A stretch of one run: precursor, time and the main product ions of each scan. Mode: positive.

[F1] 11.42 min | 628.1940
223.0630/0.61
224.0658/0.18
225.0421/0.21
266.9976/0.12
281.0502/0.19
297.0797/0.20
299.0624/0.47
355.0678/0.63
356.0714/0.22
371.0681/0.23
371.1032/1.00
372.1036/0.22
373.0987/0.27
445.1208/0.38

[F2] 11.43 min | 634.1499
77.0424/0.16
148.0058/0.28
180.9545/0.21
183.1774/0.18
198.9917/0.17
209.1584/0.17
223.0637/0.17
301.0586/0.18
328.2315/0.25
365.7500/0.17
373.0993/0.25
631.4553/0.24
632.5164/0.20
634.1509/1.00

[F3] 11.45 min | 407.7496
163.0176/0.49
167.0088/0.34
174.9903/0.32
176.9903/0.37
184.0761/0.56
190.9860/0.28
193.0400/0.25
253.0700/0.35
334.1772/0.52
335.1505/0.29
337.1661/1.00
347.1787/0.43
379.7215/0.38
397.2535/0.28

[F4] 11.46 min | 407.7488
86.0968/0.55
99.1188/0.26
143.0028/0.34
163.0131/0.48
176.9897/0.41
184.0751/0.81
185.0124/0.51
191.0095/0.60
337.1692/1.00
338.1738/0.62
339.1619/0.26
352.1755/0.31
355.2873/0.27
407.7530/0.28

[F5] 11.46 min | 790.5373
120.9656/0.09
164.0089/0.09
184.0739/1.00
185.0788/0.09
478.3298/0.11
502.3276/0.18
627.5347/0.21
649.5167/0.23
650.5262/0.12
747.4970/0.12
787.5268/0.09
787.5908/0.09
788.6221/0.11
790.5352/0.53

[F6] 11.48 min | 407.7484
86.0994/0.32
163.0159/0.24
165.0245/0.18
176.9883/0.19
184.0766/0.37
186.9891/0.15
189.0046/0.17
199.0254/0.15
236.2948/0.16
239.0539/0.17
334.1578/0.25
337.1652/1.00
339.1680/0.44
387.2592/0.19

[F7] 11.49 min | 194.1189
133.0627/0.08
135.0455/0.32
177.0917/0.08
194.1187/1.00

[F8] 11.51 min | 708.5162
125.0013/0.05
184.0738/1.00
355.2641/0.06
383.1413/0.05
439.2053/0.09
495.2665/0.15
496.2671/0.10
551.3370/0.10
607.3947/0.16
663.4530/0.15
664.4554/0.06
705.5911/0.10
706.5375/0.35
708.5170/0.22

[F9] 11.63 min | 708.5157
184.0739/1.00
327.0779/0.11
383.1386/0.10
439.2036/0.25
440.2087/0.09
495.2682/0.41
496.2697/0.10
551.3269/0.27
552.3328/0.15
607.3860/0.32
663.4539/0.48
664.4579/0.18
706.5439/0.29
708.5114/0.43

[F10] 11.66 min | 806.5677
86.0989/0.05
146.9818/0.19
184.0737/1.00
601.5179/0.08
621.4844/0.05
623.5010/0.16
624.5035/0.05
747.4963/0.14
748.5068/0.07
804.5511/0.13
806.5667/0.51

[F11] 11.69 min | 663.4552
299.2496/0.12
307.1098/0.14
328.0633/0.09
383.1393/0.37
439.2064/0.31
495.2653/0.54
496.2673/0.22
551.3273/0.34
552.3319/0.22
607.3873/0.41
608.3955/0.18
660.4916/0.12
661.5432/0.18
663.4504/1.00

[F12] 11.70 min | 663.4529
285.2413/0.10
299.2575/0.26
327.0800/0.27
383.1403/0.33
384.1411/0.13
439.2044/0.47
495.2684/0.53
496.2750/0.31
551.3340/0.61
552.3383/0.21
607.3920/0.24
608.3858/0.16
661.4269/0.15
663.4502/1.00

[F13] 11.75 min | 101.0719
80.9973/0.10
98.0079/0.17
101.0716/1.00

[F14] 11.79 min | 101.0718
89.0054/0.10
101.0714/1.00

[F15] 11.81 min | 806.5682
86.0979/0.07
146.9819/0.18
184.0737/1.00
185.0775/0.05
601.5208/0.06
602.5195/0.05
623.4992/0.11
624.5099/0.07
747.4933/0.18
748.4918/0.07
804.5548/0.07
806.5669/0.74

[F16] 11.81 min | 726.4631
184.0735/0.22
685.4358/1.00
686.4409/0.37
687.4427/0.10

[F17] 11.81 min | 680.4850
327.0775/0.20
383.1437/0.38
439.2025/0.48
440.2133/0.20
495.2656/0.64
496.2679/0.21
539.5350/0.08
551.3280/0.64
552.3294/0.34
607.3914/0.46
608.3978/0.27
663.4518/1.00
664.4586/0.37
677.5597/0.12

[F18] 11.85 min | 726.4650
184.0737/0.36
685.4365/1.00
686.4418/0.49
687.4433/0.08

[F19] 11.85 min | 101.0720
96.9425/0.05
98.0107/0.21
99.0060/0.09
101.0718/1.00

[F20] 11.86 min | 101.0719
100.0752/0.17
100.0931/0.09
100.5109/0.14
101.0722/1.00

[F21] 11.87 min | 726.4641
184.0734/0.41
685.4380/1.00
686.4404/0.48
687.4457/0.08

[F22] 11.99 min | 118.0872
104.0163/0.11
105.0507/0.11
118.0876/1.00

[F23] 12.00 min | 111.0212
78.9997/0.10
88.0048/0.39
89.0043/0.28
91.0084/0.11
97.0093/1.00
98.0016/0.12
100.0136/0.29
106.0148/0.41
108.8879/0.13

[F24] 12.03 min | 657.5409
225.1307/0.03
233.1941/0.03
261.2239/0.03
265.2339/0.03
301.8427/0.03
654.3307/0.03
655.5285/0.69
657.5404/1.00

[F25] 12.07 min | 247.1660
124.0883/1.00
134.0991/0.11
147.9588/0.11
158.9865/0.06
163.9077/0.11
189.1108/0.09
190.1180/0.09
193.0829/0.11
247.1662/0.17

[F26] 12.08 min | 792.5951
86.0973/0.04
164.0077/0.06
184.0738/1.00
185.0713/0.05
653.5516/0.06
788.5482/0.07
789.5550/0.04
790.5415/0.06
792.5885/0.24

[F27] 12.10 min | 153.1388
98.0580/0.11
153.1387/1.00

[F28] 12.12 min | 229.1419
81.0690/0.11
90.9787/0.13
119.9743/0.21
129.9751/0.09
145.9587/0.08
153.1394/0.08
161.9821/0.07
163.9611/0.10
182.9084/0.20
187.9861/0.13
204.9931/0.08
229.1421/1.00

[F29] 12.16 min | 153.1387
110.9151/0.06
153.1391/1.00

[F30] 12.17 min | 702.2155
184.0738/0.29
223.0645/0.55
225.0419/0.20
285.0090/0.25
297.0825/0.16
299.0608/0.39
355.0701/0.69
356.0697/0.40
359.0280/0.23
371.1015/1.00
372.1056/0.24
429.0908/0.26
445.1198/0.48
446.1183/0.26

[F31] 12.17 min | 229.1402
90.9751/0.12
107.0605/0.10
119.9778/0.17
121.9745/0.10
128.9582/0.14
145.9520/0.13
148.1164/0.19
163.9650/0.07
182.0376/0.09
184.8845/0.06
186.9466/0.10
190.1217/0.12
212.1013/0.08
229.1422/1.00

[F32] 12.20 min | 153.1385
110.0589/0.09
134.0738/0.10
153.1375/1.00

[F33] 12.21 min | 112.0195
79.0168/0.24
88.0048/1.00
88.9377/0.17
89.0105/0.32
97.0109/0.90
98.0077/1.00
100.0159/0.15
101.0102/0.21
106.0164/0.88
107.0146/0.40
109.0210/0.12
110.0189/0.40

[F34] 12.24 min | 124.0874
123.0566/0.02
123.0910/0.13
123.9437/0.03
124.0404/0.15
124.0870/1.00

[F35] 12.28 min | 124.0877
104.0722/0.01
124.0876/1.00

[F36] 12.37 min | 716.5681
184.0730/0.66
252.2689/0.14
264.2691/1.00
265.2711/0.21
282.2782/0.13
518.4925/0.22
519.5009/0.06
520.5117/0.07
536.5034/0.45
537.5070/0.13
577.5181/0.16
578.5173/0.06
698.5579/0.65
699.5593/0.16

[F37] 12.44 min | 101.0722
98.0104/0.09
101.0720/1.00

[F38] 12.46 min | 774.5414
120.9654/0.13
164.0094/0.26
184.0741/0.80
185.0755/0.13
463.2260/0.08
612.5432/0.07
633.5270/0.08
637.5554/0.06
731.4965/0.41
732.4971/0.14
733.5048/0.07
770.5922/0.08
772.5847/0.16
774.5414/1.00

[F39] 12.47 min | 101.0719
89.0071/0.11
98.1145/0.05
101.0723/1.00

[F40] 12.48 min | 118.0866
116.9741/0.06
117.9591/0.12
117.9791/0.05
118.0880/1.00

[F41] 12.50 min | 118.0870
85.0401/0.10
104.9379/0.05
118.0881/1.00

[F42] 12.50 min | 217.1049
80.9504/0.06
90.9790/0.15
117.0575/0.11
143.1161/0.12
151.9400/0.07
174.9581/0.19
176.1118/0.09
177.1293/0.07
210.9841/0.08
217.1052/1.00

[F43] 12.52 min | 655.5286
81.0709/0.04
186.1510/0.03
254.2041/0.03
263.2442/0.04
276.1840/0.03
565.4701/0.03
584.5691/0.03
618.5496/0.04
633.4982/0.03
649.2015/0.04
652.4693/0.04
652.5041/0.05
653.5121/0.10
655.5283/1.00

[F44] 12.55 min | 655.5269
125.1031/0.02
135.1189/0.02
221.1584/0.02
227.1347/0.02
244.1040/0.02
265.2444/0.03
369.1665/0.02
388.1756/0.03
433.2574/0.02
550.5858/0.02
618.5535/0.02
652.5900/0.02
653.5115/0.06
655.5303/1.00

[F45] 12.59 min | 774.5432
124.9997/0.08
164.0088/0.12
184.0736/1.00
185.0799/0.15
307.2989/0.05
463.2176/0.09
633.5152/0.07
634.5211/0.06
731.4976/0.21
732.5001/0.11
733.5190/0.07
770.5994/0.07
772.5906/0.34
774.5412/0.67

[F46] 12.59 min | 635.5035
86.0998/0.09
226.9213/0.08
258.1775/0.11
309.1371/0.10
525.4592/0.11
572.5358/0.10
573.5359/0.11
616.5541/0.10
632.3981/0.10
632.5252/0.11
632.6456/0.09
633.4037/0.09
633.5013/0.18
635.4997/1.00

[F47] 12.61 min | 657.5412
590.5059/0.04
655.5283/1.00
657.5403/0.71

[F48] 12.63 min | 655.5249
231.1333/0.03
307.2678/0.03
346.2435/0.04
347.2488/0.03
560.5613/0.03
573.5353/0.04
618.5472/0.03
637.5886/0.03
651.5415/0.03
651.9505/0.04
652.4996/0.03
653.4122/0.03
653.5120/0.12
655.5291/1.00

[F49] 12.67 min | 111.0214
74.9371/0.47
89.0041/0.55
97.0110/1.00
98.0105/0.60
101.0128/0.55
101.0271/0.33
106.0124/0.53

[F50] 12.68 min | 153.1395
112.9058/0.05
153.1410/1.00

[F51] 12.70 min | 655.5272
119.0461/0.03
239.1734/0.03
254.1341/0.03
281.2628/0.03
391.3619/0.03
571.5125/0.05
572.5251/0.04
589.4846/0.04
601.4509/0.03
617.5513/0.06
645.9279/0.03
653.5094/0.14
653.8586/0.05
655.5261/1.00

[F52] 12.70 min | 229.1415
145.9526/0.16
150.0689/0.10
163.9635/0.10
189.1080/0.09
229.1417/1.00

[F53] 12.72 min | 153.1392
111.0822/0.09
126.1152/0.05
135.9263/0.06
153.1389/1.00

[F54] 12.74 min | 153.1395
113.0172/0.07
135.0480/0.07
135.0990/0.11
138.1141/0.09
153.1384/1.00

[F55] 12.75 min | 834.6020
86.0966/0.04
125.0021/0.05
146.9825/0.10
184.0737/1.00
185.0763/0.06
649.5188/0.08
773.5093/0.12
832.5836/0.39
834.5986/0.66

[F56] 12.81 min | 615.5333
95.0852/0.04
207.0671/0.03
223.1270/0.04
310.3195/0.04
380.0532/0.03
389.3408/0.04
473.3946/0.10
474.3972/0.04
548.5180/0.03
612.3943/0.04
612.4761/0.06
612.5944/0.04
613.5156/0.25
615.5311/1.00

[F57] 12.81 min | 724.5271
120.9666/0.18
164.0125/0.12
184.0741/0.24
339.2942/0.12
359.2659/0.14
360.2616/0.09
390.2797/0.10
542.4982/0.10
666.4861/0.24
681.4790/0.26
685.4396/0.13
720.5553/0.12
722.5494/0.12
724.5233/1.00

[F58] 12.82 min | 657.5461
202.9039/0.03
332.2417/0.03
654.4980/0.05
655.4395/0.04
655.5269/0.63
657.5411/1.00

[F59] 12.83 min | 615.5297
123.1180/0.02
209.1931/0.03
223.1260/0.04
354.3389/0.03
466.0394/0.02
473.3946/0.05
573.4756/0.03
603.5015/0.02
605.3758/0.03
612.4993/0.04
612.6000/0.02
613.5185/0.13
613.5906/0.04
615.5358/1.00

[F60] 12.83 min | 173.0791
133.9293/0.09
173.0813/1.00

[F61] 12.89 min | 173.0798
130.0620/0.13
140.6090/0.06
173.0815/1.00

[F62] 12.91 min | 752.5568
145.9975/0.17
184.0743/0.50
294.3198/0.14
361.2766/1.00
362.2766/0.25
392.2910/0.26
611.5474/0.26
612.5419/0.19
613.5576/0.26
615.5010/0.15
707.5007/0.20
749.5219/0.19
750.5455/0.57
752.5557/0.83

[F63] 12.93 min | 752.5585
184.0731/0.66
307.2992/0.32
361.2713/0.88
362.2788/0.53
389.3112/0.16
392.2947/0.42
611.5399/0.39
612.5494/0.20
613.5604/0.22
615.4911/0.23
616.4971/0.18
707.5054/0.19
750.5460/0.56
752.5562/1.00

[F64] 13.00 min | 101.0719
95.9491/0.04
101.0718/1.00

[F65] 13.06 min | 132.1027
79.0007/0.16
85.9323/0.11
86.0979/0.84
93.9587/0.12
109.0200/0.14
121.9741/0.19
132.1016/1.00

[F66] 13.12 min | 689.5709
81.0320/0.04
184.0822/0.06
265.2595/0.04
290.1750/0.05
489.4301/0.05
546.2900/0.04
548.4313/0.04
686.4379/0.05
686.4755/0.07
686.5364/0.19
686.5787/0.07
687.5125/0.15
687.5496/0.19
689.5700/1.00

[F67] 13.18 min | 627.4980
81.0717/0.05
348.2628/0.05
381.3072/0.04
391.1945/0.04
484.2473/0.04
579.4929/0.04
579.5710/0.04
624.5198/0.04
624.8274/0.04
625.3018/0.05
625.3722/0.05
625.4159/0.05
625.4860/0.15
627.4948/1.00

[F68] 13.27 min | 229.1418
117.0640/0.08
121.9622/0.05
145.9531/0.13
160.9454/0.06
186.9818/0.07
189.9885/0.11
213.1452/0.07
214.1000/0.07
229.1388/1.00

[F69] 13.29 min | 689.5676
164.0748/0.04
184.0751/0.12
306.0971/0.04
351.3764/0.05
364.2435/0.04
442.4454/0.04
549.4492/0.05
635.5156/0.07
686.5149/0.09
686.5504/0.10
686.7758/0.04
687.0042/0.04
687.5521/0.17
689.5710/1.00

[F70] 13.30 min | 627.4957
97.1064/0.06
177.1629/0.04
219.1315/0.04
253.2894/0.05
324.2020/0.04
345.2343/0.05
579.9647/0.04
611.4982/0.09
624.4643/0.07
625.3925/0.26
625.4733/0.16
625.5018/0.12
625.9448/0.05
627.4941/1.00

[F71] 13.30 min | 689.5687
157.0963/0.04
184.0742/0.08
248.1836/0.05
345.7512/0.05
417.3839/0.05
487.3919/0.04
504.5014/0.05
615.5132/0.04
686.1495/0.04
686.4456/0.05
686.5446/0.07
686.5776/0.08
687.5396/0.31
689.5657/1.00

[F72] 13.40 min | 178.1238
91.0560/0.16
133.9720/0.05
135.9033/0.05
153.9363/0.20
161.1089/0.12
178.1243/1.00

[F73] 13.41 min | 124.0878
123.0925/0.21
123.9650/0.05
124.0414/0.04
124.0884/1.00

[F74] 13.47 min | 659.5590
223.1233/0.05
227.0639/0.04
320.9445/0.05
322.2518/0.05
655.5391/0.06
656.5270/0.24
656.9572/0.06
657.5424/1.00
657.6142/0.04
659.5574/0.84

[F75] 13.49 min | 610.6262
281.2944/0.08
282.2808/1.00
283.2881/0.07
299.3073/0.34
310.3117/0.94
311.3110/0.12
327.3368/0.32
328.3381/0.07
565.4807/0.07
565.5662/0.99
566.5674/0.44
573.5312/0.06
607.9385/0.07
608.4677/0.08

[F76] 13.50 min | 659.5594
134.0282/0.04
145.0399/0.05
161.1315/0.05
330.2590/0.04
593.5360/0.04
644.4724/0.04
656.5352/0.10
657.4437/0.07
657.5437/0.87
659.5589/1.00

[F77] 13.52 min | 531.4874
148.0401/0.04
158.9624/0.04
226.9500/0.03
339.8357/0.04
382.3050/0.03
403.0283/0.03
431.3328/0.03
471.2863/0.03
487.3322/0.04
487.8083/0.04
492.2880/0.04
529.4103/0.07
529.8417/0.06
531.4833/1.00

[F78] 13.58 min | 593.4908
127.1164/0.03
137.1308/0.03
142.9393/0.04
309.3153/0.03
310.3117/0.16
327.3366/0.05
395.8427/0.03
511.2817/0.11
573.5208/0.03
573.5482/0.03
574.5161/0.03
590.5515/0.08
591.3837/0.03
593.4910/1.00

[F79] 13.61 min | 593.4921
142.9440/0.08
307.2371/0.02
309.3216/0.03
310.3110/0.18
327.3419/0.03
327.9282/0.02
511.2854/0.11
512.7419/0.02
528.4949/0.03
573.5125/0.04
590.5129/0.02
590.5625/0.03
591.3563/0.03
593.4919/1.00

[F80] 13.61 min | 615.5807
164.9209/0.05
191.1756/0.04
196.1340/0.05
282.1981/0.04
283.2831/0.06
293.2398/0.04
328.3477/0.06
331.2694/0.06
571.5093/0.09
572.5236/0.10
597.1920/0.04
612.5055/0.11
613.5202/0.14
615.5798/1.00

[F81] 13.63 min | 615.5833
125.0835/0.04
125.1005/0.07
189.1624/0.04
233.1970/0.04
310.3061/0.06
503.7565/0.04
508.4512/0.04
525.4611/0.04
526.4763/0.06
571.5145/0.14
572.5060/0.08
612.5038/0.04
613.5212/0.16
615.5827/1.00

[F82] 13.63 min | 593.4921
113.0287/0.03
142.9404/0.17
201.1512/0.02
310.3079/0.13
311.3180/0.04
327.3365/0.04
511.2833/0.18
512.2960/0.03
513.2991/0.03
527.4789/0.02
573.5245/0.04
591.3056/0.03
591.4025/0.03
593.4908/1.00

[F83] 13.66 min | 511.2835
142.9396/1.00
143.9457/0.07
160.9490/0.06
161.1306/0.06
190.9093/0.08
331.1371/0.07
379.7919/0.09
383.0278/0.11
422.8122/0.08
453.3086/0.06
471.1445/0.07
508.3083/0.08
509.3102/0.07
511.2811/0.49

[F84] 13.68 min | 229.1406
119.9788/0.07
145.9523/0.12
160.9835/0.09
163.9651/0.06
186.9863/0.06
191.0920/0.03
192.1812/0.05
204.9874/0.06
213.0546/0.10
229.1405/1.00

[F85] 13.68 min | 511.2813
85.1047/0.05
127.8331/0.06
142.9385/1.00
143.1690/0.07
160.9417/0.05
243.2084/0.04
271.2794/0.05
317.9226/0.04
511.2739/0.22

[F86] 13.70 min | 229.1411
119.9747/0.28
122.0605/0.07
141.9821/0.07
142.9946/0.06
163.9653/0.05
175.0883/0.09
184.8870/0.06
185.2060/0.05
186.9738/0.06
189.1139/0.16
189.9593/0.09
229.1413/1.00

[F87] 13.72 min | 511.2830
81.0690/0.04
142.9390/1.00
144.9451/0.11
160.9494/0.07
254.2465/0.04
279.1241/0.05
299.3042/0.04
363.3358/0.04
440.1916/0.05
446.9201/0.05
469.3115/0.06
508.3383/0.04
508.7789/0.05
511.2826/0.77

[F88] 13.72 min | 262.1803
150.0868/0.12
161.1031/0.14
177.0832/0.05
183.9567/0.21
189.0886/0.11
194.0094/0.12
203.1180/0.09
206.1152/0.08
213.1106/0.12
230.8898/0.08
233.1935/0.10
238.8849/0.08
245.0583/0.12
262.1800/1.00

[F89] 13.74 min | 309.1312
81.0737/0.14
123.1166/0.10
137.1322/0.09
182.1647/0.10
211.1119/0.12
225.1434/0.11
262.2042/0.12
280.2247/0.11
289.2126/0.09
307.1532/0.10
307.1887/0.14
307.2640/0.59
309.1297/1.00

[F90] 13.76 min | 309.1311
95.0870/0.18
124.1162/0.23
137.1388/0.09
164.1481/0.12
219.2057/0.08
237.1845/0.14
243.2048/0.08
244.0924/0.08
261.2217/0.08
264.0834/0.09
268.0408/0.15
307.1422/0.07
307.2646/0.27
309.1311/1.00

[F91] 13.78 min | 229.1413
116.9481/0.06
119.9782/0.08
131.0618/0.05
145.9537/0.09
149.1094/0.05
163.9674/0.14
171.0544/0.05
175.1078/0.05
184.8827/0.06
189.1119/0.08
190.1007/0.08
190.1188/0.05
211.1205/0.05
229.1410/1.00

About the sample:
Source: Mus musculus
Acquired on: maXis
Antibiotics: none
Extract: ethanol-water (9:1)
Method: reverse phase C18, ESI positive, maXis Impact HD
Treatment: high-fat diet
Health: NASH, obesity, HCC
Time: 11 months
Genotype: wild type
Strain: C57Bl/6
Material: feces
Title: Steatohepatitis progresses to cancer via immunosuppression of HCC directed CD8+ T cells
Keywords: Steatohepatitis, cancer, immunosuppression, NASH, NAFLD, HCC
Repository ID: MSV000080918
